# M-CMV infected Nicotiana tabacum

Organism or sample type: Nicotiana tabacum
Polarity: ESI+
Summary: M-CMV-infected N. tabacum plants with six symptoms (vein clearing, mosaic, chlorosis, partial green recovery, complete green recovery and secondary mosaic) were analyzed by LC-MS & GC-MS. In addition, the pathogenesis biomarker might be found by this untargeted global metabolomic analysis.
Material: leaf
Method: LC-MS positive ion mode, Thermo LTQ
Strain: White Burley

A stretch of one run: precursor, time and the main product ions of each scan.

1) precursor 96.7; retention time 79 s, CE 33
| m/z | rel. int. |
|---|---|
| 96.9 | 100 |
| 79.0 | 1 |

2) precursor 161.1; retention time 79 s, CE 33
| m/z | rel. int. |
|---|---|
| 144.0 | 100 |
| 106.9 | 27 |
| 106.0 | 5 |
| 145.0 | 5 |
| 161.0 | 5 |
| 132.1 | 4 |

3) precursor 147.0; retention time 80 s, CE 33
| m/z | rel. int. |
|---|---|
| 130.0 | 100 |
| 106.0 | 84 |
| 147.1 | 59 |
| 129.0 | 45 |
| 127.9 | 21 |
| 118.9 | 19 |
| 118.0 | 10 |
| 100.9 | 9 |
| 131.0 | 7 |
| 100.0 | 6 |

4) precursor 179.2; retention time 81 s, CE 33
| m/z | rel. int. |
|---|---|
| 148.0 | 100 |
| 149.0 | 6 |
| 132.0 | 5 |

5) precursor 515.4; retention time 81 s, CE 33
| m/z | rel. int. |
|---|---|
| 458.3 | 100 |
| 432.3 | 53 |
| 341.3 | 48 |
| 472.4 | 30 |
| 459.3 | 24 |
| 497.4 | 21 |
| 469.4 | 13 |
| 433.4 | 11 |
| 284.3 | 10 |
| 295.2 | 10 |

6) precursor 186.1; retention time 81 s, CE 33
| m/z | rel. int. |
|---|---|
| 169.0 | 100 |
| 140.1 | 19 |
| 168.1 | 5 |

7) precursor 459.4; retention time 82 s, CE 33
| m/z | rel. int. |
|---|---|
| 402.3 | 100 |
| 376.2 | 50 |
| 416.3 | 29 |
| 428.4 | 18 |
| 403.4 | 18 |
| 377.4 | 9 |
| 341.3 | 8 |
| 417.2 | 7 |
| 295.2 | 6 |
| 413.3 | 6 |

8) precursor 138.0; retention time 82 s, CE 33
| m/z | rel. int. |
|---|---|
| 120.9 | 100 |

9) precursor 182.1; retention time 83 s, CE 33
| m/z | rel. int. |
|---|---|
| 165.0 | 100 |
| 135.9 | 24 |

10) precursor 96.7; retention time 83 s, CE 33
| m/z | rel. int. |
|---|---|
| 96.9 | 100 |
| 95.9 | 52 |

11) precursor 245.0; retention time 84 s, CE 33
| m/z | rel. int. |
|---|---|
| 112.9 | 100 |

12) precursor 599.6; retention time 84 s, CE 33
| m/z | rel. int. |
|---|---|
| 219.2 | 100 |
| 542.5 | 67 |
| 516.4 | 51 |
| 556.5 | 20 |
| 543.5 | 18 |
| 517.5 | 17 |
| 188.2 | 12 |
| 220.3 | 10 |
| 581.4 | 7 |
| 437.6 | 6 |

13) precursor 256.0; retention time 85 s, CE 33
| m/z | rel. int. |
|---|---|
| 238.9 | 100 |

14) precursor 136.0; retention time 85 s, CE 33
| m/z | rel. int. |
|---|---|
| 135.9 | 100 |
| 118.9 | 94 |
| 89.0 | 18 |
| 107.0 | 7 |
| 90.0 | 3 |

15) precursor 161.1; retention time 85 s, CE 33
| m/z | rel. int. |
|---|---|
| 144.0 | 100 |
| 161.1 | 25 |
| 106.9 | 22 |
| 132.0 | 10 |
| 100.0 | 9 |
| 106.1 | 6 |
| 146.0 | 5 |
| 130.1 | 5 |
| 118.0 | 3 |
| 133.1 | 3 |

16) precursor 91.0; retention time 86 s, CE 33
| m/z | rel. int. |
|---|---|
| 89.9 | 100 |
| 90.9 | 23 |

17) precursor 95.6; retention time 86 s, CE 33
| m/z | rel. int. |
|---|---|
| 95.0 | 100 |
| 95.9 | 83 |

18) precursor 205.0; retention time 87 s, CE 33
| m/z | rel. int. |
|---|---|
| 188.0 | 100 |
| 187.1 | 19 |
| 186.0 | 7 |
| 170.1 | 4 |

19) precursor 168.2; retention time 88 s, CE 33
| m/z | rel. int. |
|---|---|
| 151.0 | 100 |
| 126.0 | 51 |
| 150.1 | 7 |
| 152.0 | 6 |
| 134.9 | 4 |
| 168.0 | 4 |
| 127.0 | 3 |
| 149.1 | 2 |

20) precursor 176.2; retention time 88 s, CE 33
| m/z | rel. int. |
|---|---|
| 129.9 | 100 |
| 146.0 | 4 |
| 159.1 | 2 |
| 158.0 | 2 |
| 134.0 | 2 |

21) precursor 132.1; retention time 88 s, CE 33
| m/z | rel. int. |
|---|---|
| 85.9 | 100 |
| 132.0 | 4 |

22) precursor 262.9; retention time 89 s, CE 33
| m/z | rel. int. |
|---|---|
| 132.1 | 100 |
| 230.9 | 12 |
| 85.8 | 6 |
| 187.1 | 5 |
| 172.8 | 4 |
| 249.1 | 3 |
| 245.2 | 2 |

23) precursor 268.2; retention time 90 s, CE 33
| m/z | rel. int. |
|---|---|
| 136.0 | 100 |
| 89.0 | 5 |
| 251.0 | 4 |
| 137.0 | 4 |
| 250.1 | 2 |

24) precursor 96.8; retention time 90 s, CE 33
| m/z | rel. int. |
|---|---|
| 96.8 | 100 |
| 95.9 | 49 |

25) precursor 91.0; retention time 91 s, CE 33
| m/z | rel. int. |
|---|---|
| 90.9 | 100 |
| 61.9 | 5 |
| 72.9 | 2 |

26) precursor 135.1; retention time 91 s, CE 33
| m/z | rel. int. |
|---|---|
| 88.9 | 100 |
| 135.1 | 5 |

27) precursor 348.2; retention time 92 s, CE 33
| m/z | rel. int. |
|---|---|
| 135.9 | 100 |
| 330.2 | 33 |
| 137.0 | 5 |
| 268.3 | 5 |
| 329.2 | 5 |
| 119.0 | 4 |
| 331.2 | 4 |
| 213.0 | 3 |
| 135.2 | 3 |

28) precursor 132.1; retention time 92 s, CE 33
| m/z | rel. int. |
|---|---|
| 85.9 | 100 |
| 132.1 | 5 |

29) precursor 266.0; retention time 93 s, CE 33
| m/z | rel. int. |
|---|---|
| 247.4 | 100 |
| 234.0 | 80 |
| 190.0 | 66 |
| 221.5 | 44 |
| 250.9 | 41 |
| 248.4 | 33 |
| 132.3 | 23 |
| 258.0 | 23 |
| 219.2 | 22 |
| 220.0 | 18 |

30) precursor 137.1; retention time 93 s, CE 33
| m/z | rel. int. |
|---|---|
| 90.0 | 100 |
| 88.9 | 31 |
| 91.0 | 2 |
